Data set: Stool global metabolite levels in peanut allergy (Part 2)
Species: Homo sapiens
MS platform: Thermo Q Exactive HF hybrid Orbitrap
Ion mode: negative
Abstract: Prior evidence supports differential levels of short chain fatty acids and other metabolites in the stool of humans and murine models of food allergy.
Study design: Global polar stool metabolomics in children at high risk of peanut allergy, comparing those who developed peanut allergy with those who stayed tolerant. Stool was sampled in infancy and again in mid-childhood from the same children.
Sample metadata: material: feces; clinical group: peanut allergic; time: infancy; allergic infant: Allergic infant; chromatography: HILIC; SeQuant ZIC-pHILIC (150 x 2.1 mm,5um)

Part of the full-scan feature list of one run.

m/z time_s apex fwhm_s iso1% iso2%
292.1039 662 5.5e5 15 5 -
313.1139 665 5.2e5 15 12 -
165.0187 666 1.0e7 13 5 -
121.0287 666 6.7e5 13 6 -
246.0617 666 5.1e5 17 7 -
176.0559 668 2.5e6 18 4 -
231.0985 668 2.4e6 31 5 -
218.0668 669 5.4e6 14 5 1
237.0615 669 1.7e6 18 6 -
196.0281 669 5.2e5 15 - -
245.0124 672 4.6e5 15 11 -
88.0393 673 2.0e7 17 2 -
242.0517 673 1.2e6 17 5 -
273.0076 673 8.3e5 13 9 -
323.0620 675 1.5e6 13 9 3
227.1147 675 1.2e6 16 8 -
143.0343 675 1.0e6 17 5 -
193.0349 676 1.9e7 19 5 1
179.0555 676 1.0e7 39 3 -
113.0234 676 3.6e6 39 2 -
101.0234 676 2.5e6 43 - -
71.0127 676 1.9e6 42 - -
359.1196 676 1.5e6 13 10 4
473.1680 676 8.1e5 13 27 2
119.0341 677 1.2e6 25 1 -
243.0178 677 4.3e5 15 - -
304.0708 680 2.1e6 13 6 4
123.9820 682 5.4e5 12 - -
188.0560 683 4.0e7 16 7 -
161.0448 683 1.3e7 19 3 1
124.0318 683 6.2e5 8 - -
124.0064 685 5.5e7 17 1 4
267.0987 685 6.8e5 14 - -
249.0220 686 3.0e6 12 3 6
124.0311 686 6.6e5 13 - -
210.0405 686 5.1e5 17 - -
195.0506 688 5.1e6 47 4 1
123.9811 688 6.3e5 14 - -
187.1085 691 1.2e6 13 5 -
239.0771 691 1.2e6 16 6 -
223.1086 693 1.6e6 12 9 -
94.9795 699 6.0e6 54 - -
433.1098 699 8.9e5 15 17 -
200.0560 700 5.1e5 16 - -
78.9579 702 3.4e6 17 - -
256.1303 702 1.2e6 15 - -
146.0776 702 1.0e6 12 - -
148.0607 702 7.1e5 16 6 -
196.0246 702 4.3e5 15 9 -
146.0450 704 1.3e8 15 6 1
110.9842 704 2.1e7 17 1 1
258.0384 704 2.7e6 10 4 -
128.0344 704 2.5e6 13 3 -
152.0590 704 8.3e5 12 - -
315.0809 704 5.9e5 12 - -
222.9774 704 5.6e5 10 - -
146.0764 705 1.4e6 8 6 -
168.0272 707 1.3e6 18 5 -
278.0880 707 7.9e5 17 10 -
146.0125 709 7.9e5 17 - -
174.0402 711 2.1e7 14 5 1
186.0403 713 3.9e6 13 4 -
177.0399 713 1.8e6 37 4 -
207.0506 713 1.7e6 24 6 -
102.0550 714 6.9e6 21 2 -
131.0341 714 4.0e6 21 2 -
243.0622 714 3.3e6 13 6 1
267.0722 714 1.4e6 16 7 -
121.0265 714 5.6e5 11 - -
187.0243 715 9.0e6 15 5 1
116.0707 717 1.3e7 17 2 -
161.0448 717 3.4e6 20 3 -
265.0565 718 1.0e6 17 9 -
146.9972 718 4.4e5 15 - -
132.0293 720 1.9e7 14 2 -
148.0325 720 1.7e6 12 2 -
137.0400 721 7.9e5 14 - -
147.0616 721 4.5e5 12 - -
156.0297 723 5.2e5 12 - -
74.0237 724 3.6e6 15 - -
202.0354 726 2.7e6 11 4 -
130.0866 726 6.6e5 36 6 -
104.0343 728 4.6e6 15 1 -
228.1715 728 8.2e5 18 9 -
248.0233 728 4.9e5 15 8 5
217.0828 729 4.8e6 15 5 1
259.0130 729 1.3e6 17 4 -
173.0087 729 5.4e5 11 - -
247.0935 732 2.5e6 16 - -
397.0623 732 6.6e5 14 13 -
100.9846 732 5.1e5 36 - -
84.0080 733 8.3e5 66 - -
253.0565 734 4.8e6 13 5 1
73.0284 736 2.4e6 5 3 -
116.9950 736 1.1e6 6 - -
174.0878 737 4.3e6 12 3 -
116.9964 737 7.5e5 7 - -
131.0818 737 4.6e5 14 - -
117.0410 740 2.9e6 7 5 -
403.1358 740 5.1e5 16 17 -
